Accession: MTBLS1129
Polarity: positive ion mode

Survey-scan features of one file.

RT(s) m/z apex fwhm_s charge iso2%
233 530.327 5.7e3 2 - -
233 700.759 5.1e3 2 3 -
233 748.446 9.8e3 7 - -
233 715.430 4.5e3 3 3 -
233 713.780 1.0e4 3 3 -
233 540.096 1.0e4 3 - -
233 539.845 8.7e3 3 - -
233 541.083 6.7e3 2 2 -
234 551.103 1.2e4 2 - -
234 728.456 1.0e4 2 3 -
234 550.850 1.0e4 3 2 -
234 552.341 7.4e3 2 1 -
234 552.090 6.9e3 3 2 -
234 730.108 5.4e3 2 3 -
235 562.110 1.4e4 3 - -
235 561.858 1.4e4 2 2 -
235 743.130 9.7e3 3 3 -
235 563.347 8.6e3 2 - -
235 744.790 4.7e3 2 3 -
235 784.583 8.5e3 19 - -
235 563.096 7.9e3 2 2 -
235 401.152 1.9e4 3 1 -
235 573.117 1.8e4 2 - -
235 572.864 1.5e4 2 2 -
235 574.353 1.1e4 2 1 -
235 757.806 1.0e4 2 3 -
235 574.098 8.7e3 3 2 -
235 573.617 5.4e3 2 - -
235 399.769 5.3e3 21 - -
235 759.791 5.1e3 3 3 -
236 574.104 9.2e3 3 2 -
236 787.601 4.9e3 8 - -
236 568.860 4.5e3 3 - -
236 760.582 2.1e4 20 - -
236 584.123 1.9e4 3 - -
236 583.872 1.5e4 3 2 -
236 585.361 1.3e4 2 - -
236 585.109 1.0e4 3 2 -
236 584.625 5.7e3 2 - -
236 774.136 5.0e3 2 3 -
236 579.614 4.6e3 2 2 -
236 586.608 4.2e3 2 - -
236 772.486 9.3e3 3 3 -
236 579.868 4.4e3 2 - -
236 758.812 4.2e3 2 - -
236 595.129 2.2e4 2 - -
236 594.878 1.8e4 2 2 -
236 596.366 1.3e4 3 - -
236 596.117 1.0e4 3 2 -
236 590.871 5.8e3 3 - -
236 788.817 4.7e3 3 3 -
236 762.598 4.3e3 3 - -
237 787.157 1.1e4 3 3 -
237 595.633 6.1e3 2 - -
237 607.873 4.9e3 2 - -
237 590.620 4.5e3 2 2 -
237 606.136 2.7e4 2 - -
237 605.884 2.1e4 2 2 -
237 607.371 1.5e4 3 - -
237 607.122 1.3e4 2 2 -
237 801.835 1.2e4 2 3 -
237 606.635 8.1e3 2 - -
237 803.488 6.7e3 3 3 -
237 803.815 6.1e3 2 - -
237 601.878 5.9e3 3 2 -
237 601.626 5.1e3 3 2 -
237 818.494 6.9e3 3 - -
237 608.619 6.5e3 2 - -
237 612.631 5.8e3 3 2 -
237 608.367 5.0e3 2 - -
238 617.142 3.6e4 2 - -
238 616.889 2.5e4 3 2 -
238 618.382 1.9e4 3 2 -
238 618.129 1.5e4 3 2 -
238 816.509 1.3e4 2 3 -
238 617.641 1.1e4 3 - -
238 612.886 8.0e3 2 - -
238 782.563 7.5e3 17 1 -
238 780.550 6.6e3 22 1 -
238 785.587 5.4e3 11 - -
238 808.578 5.1e3 9 - -
238 818.824 4.1e3 3 - -
238 831.183 1.4e4 3 3 -
238 623.892 8.8e3 3 - -
238 619.627 6.5e3 3 - -
238 628.150 3.8e4 3 - -
238 627.895 2.9e4 3 2 -
238 629.389 2.2e4 2 - -
238 629.136 1.8e4 3 2 -
238 628.652 1.3e4 3 - -
238 623.638 6.4e3 3 2 -
238 506.913 6.1e3 2 - -
238 507.115 5.9e3 2 - -
239 639.155 4.5e4 3 - -
239 638.904 3.4e4 3 2 -
239 640.394 2.5e4 3 1 -
239 639.657 1.6e4 3 - -
239 797.109 1.0e4 2 - -
239 630.635 9.5e3 2 - -
239 640.895 8.5e3 2 2 -
239 514.729 7.5e3 3 - -
239 832.831 7.3e3 2 3 -
239 630.381 6.9e3 3 2 -
239 511.527 5.4e3 2 - -
239 508.112 4.1e3 2 - -
239 640.143 1.8e4 3 2 -
239 845.858 1.8e4 3 3 -
239 847.511 1.0e4 3 3 -
239 515.921 9.9e3 3 - -
239 634.898 9.7e3 3 - -
239 514.930 9.6e3 3 - -
239 515.719 9.2e3 3 - -
239 515.132 7.0e3 3 - -
239 634.646 6.8e3 3 2 -
239 516.917 5.9e3 2 - -
239 946.255 5.5e3 3 - -
239 841.113 4.9e3 2 - -
239 512.515 4.2e3 2 - -
239 521.120 4.2e3 2 - -
239 650.161 5.6e4 2 - -
239 649.911 4.1e4 2 2 -
239 651.150 2.3e4 2 2 -
239 860.533 2.2e4 3 3 -
239 650.662 2.1e4 2 - -
239 523.737 1.8e4 2 - -
239 524.725 1.6e4 2 1 -
239 524.527 1.5e4 3 - -
239 523.534 1.3e4 2 - -
239 524.928 1.1e4 2 - -
239 645.903 1.1e4 2 - -
239 786.598 1.1e4 18 - -
239 862.186 1.1e4 2 3 -
239 651.900 9.9e3 2 2 -
239 641.643 9.5e3 2 - -
239 645.652 8.7e3 2 2 -
239 520.129 6.1e3 2 - -
239 520.532 5.4e3 2 - -
239 525.127 4.8e3 2 - -
240 651.400 3.0e4 2 1 -
240 532.342 1.9e4 2 - -
240 523.937 1.3e4 2 - -
240 652.647 1.1e4 2 - -
240 239.969 9.8e3 2 - -
240 520.331 8.6e3 3 - -
240 533.933 7.4e3 2 - -
240 525.521 6.6e3 2 - -
240 521.322 6.2e3 2 - -
240 529.925 6.1e3 2 - -
240 524.139 5.4e3 2 - -
240 525.924 5.4e3 1 - -
240 660.917 4.8e4 3 2 -
240 662.406 3.9e4 3 - -
240 662.154 2.9e4 2 2 -
240 532.543 2.7e4 3 - -
240 875.207 2.7e4 2 3 -
240 533.534 2.5e4 2 - -
240 661.669 2.5e4 3 - -
240 533.327 2.0e4 2 - -
240 532.741 1.8e4 3 - -
240 533.733 1.7e4 3 - -
240 663.649 1.5e4 3 - -
240 876.865 1.5e4 2 3 -
240 656.910 1.4e4 2 - -
240 529.138 1.4e4 2 - -
240 656.658 1.1e4 2 2 -
240 529.337 9.2e3 3 - -
240 530.128 9.2e3 2 - -
240 528.935 8.8e3 2 - -
240 532.946 8.7e3 2 - -
240 530.326 5.1e3 2 - -
240 673.414 4.5e4 2 - -
240 541.347 4.3e4 2 - -
240 889.886 3.6e4 3 3 -
240 673.161 3.6e4 2 2 -
240 542.336 3.4e4 3 1 -
240 541.548 2.9e4 2 - -
240 541.144 2.9e4 2 - -
240 672.678 2.9e4 2 - -
240 542.136 2.8e4 3 - -
240 542.538 2.3e4 2 1 -
240 891.538 1.9e4 3 3 -
240 667.916 1.7e4 2 - -
240 537.940 1.6e4 3 - -
240 673.916 1.5e4 2 - -
240 541.747 1.4e4 3 - -
240 662.909 1.3e4 3 - -
240 534.528 1.2e4 2 - -
240 538.140 1.1e4 2 - -
240 542.740 1.1e4 2 - -
240 667.664 1.1e4 2 2 -
240 663.903 1.1e4 3 - -
240 688.646 9.6e3 3 - -
240 538.729 8.4e3 2 - -
240 539.134 8.2e3 2 - -
240 534.726 7.8e3 2 - -
240 688.415 7.2e3 3 - -
240 648.399 4.2e3 1 - -
241 684.420 5.5e4 3 1 -
241 551.142 4.7e4 3 1 -
241 684.170 4.0e4 3 2 -
